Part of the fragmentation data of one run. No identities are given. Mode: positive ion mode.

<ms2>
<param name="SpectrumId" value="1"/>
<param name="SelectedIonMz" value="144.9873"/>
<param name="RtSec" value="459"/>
<moz>97.0075 139.0182 99.0044 121.0067 141.0147 102.9978 123.9909 131.9743 121.0267 72.0455 134.9180 133.9595 60.9856 85.0597 135.9282 44.9788 90.9473 47.0030 88.9689 106.9742 60.9578 104.0147 114.9831 108.9601 46.9932 78.9975 120.0249 82.9582</moz>
<rel>100 62 25 19 18 16 16 15 12 9 9 9 8 8 7 7 7 7 7 6 6 6 6 6 6 6 5 5</rel>
</ms2>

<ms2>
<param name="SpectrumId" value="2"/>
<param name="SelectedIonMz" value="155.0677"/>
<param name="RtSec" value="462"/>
<moz>150.9683 108.9579 90.9474 79.0212 132.9577 106.9788 142.9540 126.9684 88.9686 148.9740 131.9743 129.9939 137.9045 122.9736 106.9623 63.9982 72.9370 46.9950 127.9993 151.9718 120.9950 113.9652 114.9490 61.0109</moz>
<rel>100 57 38 37 33 23 17 16 15 11 11 9 5 4 4 4 4 3 3 3 3 3 3 2</rel>
</ms2>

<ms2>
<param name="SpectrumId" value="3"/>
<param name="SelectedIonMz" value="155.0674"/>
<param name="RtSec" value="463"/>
<moz>150.9690 108.9580 132.9584 90.9477 79.0212 106.9788 126.9684 142.9539 88.9684 131.9738 129.9955 148.9736 55.9344 114.9469 106.9627 113.9646 63.9973 122.9733 120.0477 88.9535 70.9580 46.9943 130.9637 123.0448 137.9058 153.0092</moz>
<rel>100 40 28 27 26 25 22 10 9 8 7 6 5 5 5 5 4 4 3 2 2 2 2 2 2 2</rel>
</ms2>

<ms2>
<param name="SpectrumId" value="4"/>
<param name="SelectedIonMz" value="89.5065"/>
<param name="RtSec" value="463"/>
<moz>68.9523 87.0041 55.9342 45.0340 70.9423 88.0029 53.9384 85.9466</moz>
<rel>100 91 51 32 13 11 9 7</rel>
</ms2>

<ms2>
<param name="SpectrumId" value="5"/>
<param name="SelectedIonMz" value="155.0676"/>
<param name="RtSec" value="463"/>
<moz>150.9688 108.9582 132.9585 90.9476 106.9786 129.9948 142.9538 131.9744 79.0217 126.9692 88.9515 148.9741 88.9670 63.9980 111.9836 106.9617 55.9346 46.9958 126.9855 130.9626 152.9718 117.9805 72.9370 114.9497 134.9186 104.9840 149.9849 86.0688</moz>
<rel>100 46 38 25 25 13 11 10 9 9 5 5 4 4 4 4 4 3 3 3 2 2 2 2 2 2 2 2</rel>
</ms2>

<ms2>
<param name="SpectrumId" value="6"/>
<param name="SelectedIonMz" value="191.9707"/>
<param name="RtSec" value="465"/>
<moz>166.9824 150.9686 139.0186 123.0237 108.9583 106.9787 97.0074 148.9721 189.9983 61.0111 151.9072 90.9490 132.9591 126.9684 167.9730 154.9085 142.9550 45.0333 133.0868 131.9748 168.9799 167.0516 181.0369 164.9849 101.9400 169.9813 175.0750 177.9352</moz>
<rel>100 61 31 31 27 20 19 19 19 18 18 17 16 16 15 13 13 13 12 12 12 12 12 11 10 10 9 9</rel>
</ms2>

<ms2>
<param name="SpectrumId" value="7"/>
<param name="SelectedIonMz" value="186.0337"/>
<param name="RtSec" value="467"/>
<moz>181.0287 97.0078 163.0184 145.0076 139.0180 101.0182 162.0334 131.9747 121.0078 126.9678 134.9741 144.0228 108.9581 95.0866 100.9681 104.9939 102.9978 182.0339 106.9797 164.0305 113.9634 160.0551 119.0280 136.9892 126.0148 146.0194 65.0379 132.9544</moz>
<rel>100 38 35 33 32 18 13 12 11 11 10 9 8 7 7 7 7 6 6 6 6 6 6 5 5 5 4 4</rel>
</ms2>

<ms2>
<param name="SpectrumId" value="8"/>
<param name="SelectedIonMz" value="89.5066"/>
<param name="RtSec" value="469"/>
<moz>87.0036 55.9348 68.9516 86.9620 65.0387 86.0035 88.0025</moz>
<rel>100 74 64 37 22 19 19</rel>
</ms2>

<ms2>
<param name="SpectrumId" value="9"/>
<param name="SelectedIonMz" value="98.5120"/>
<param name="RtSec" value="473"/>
<moz>87.0043 58.0296 68.9529 96.0100 95.0122 94.0137 55.9344 90.9486 77.9569 62.9899 55.0408 57.9345 81.0753</moz>
<rel>100 36 31 27 12 9 8 8 8 7 7 7 6</rel>
</ms2>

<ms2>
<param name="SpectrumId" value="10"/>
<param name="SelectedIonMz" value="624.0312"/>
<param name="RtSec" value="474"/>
<moz>622.0282 540.0060 413.9758 331.9533 477.9886 475.9919 393.9694 351.9593 455.9859 558.0178 624.0342 289.9439 541.0087 247.9318 329.9594 290.9271 415.9710 125.9916 333.9496 353.9544 287.9474 394.9710 311.9477 269.9361 291.9388 349.9635 245.9358 352.9434</moz>
<rel>100 12 9 9 8 7 6 6 6 5 5 5 4 4 3 3 3 3 3 3 3 3 3 3 2 2 2 2</rel>
</ms2>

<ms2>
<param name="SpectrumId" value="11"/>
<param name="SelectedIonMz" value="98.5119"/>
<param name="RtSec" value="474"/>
<moz>87.0036 58.0288 55.9343 96.0088 68.9519 56.9635 86.9919 86.9615 95.0095 71.9303 90.9475 97.0097 85.0059 63.9961 86.0047 87.0885</moz>
<rel>100 96 76 75 49 48 42 31 28 26 23 23 22 19 17 16</rel>
</ms2>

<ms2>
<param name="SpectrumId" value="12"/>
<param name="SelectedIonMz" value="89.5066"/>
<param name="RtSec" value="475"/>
<moz>87.0039 55.9341 68.9519 86.9625 86.0062 77.9583 86.9835 55.9474 85.0028 67.9511 84.0038</moz>
<rel>100 78 29 24 13 11 11 10 9 8 8</rel>
</ms2>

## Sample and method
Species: Stereospermum acuminatissimum
Study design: Dereplication of iridoid-type compounds in an extract of Stereospermum acuminatissimum using GNPS molecular networking.
Study: extraction of irridoids from stereospermum genus.
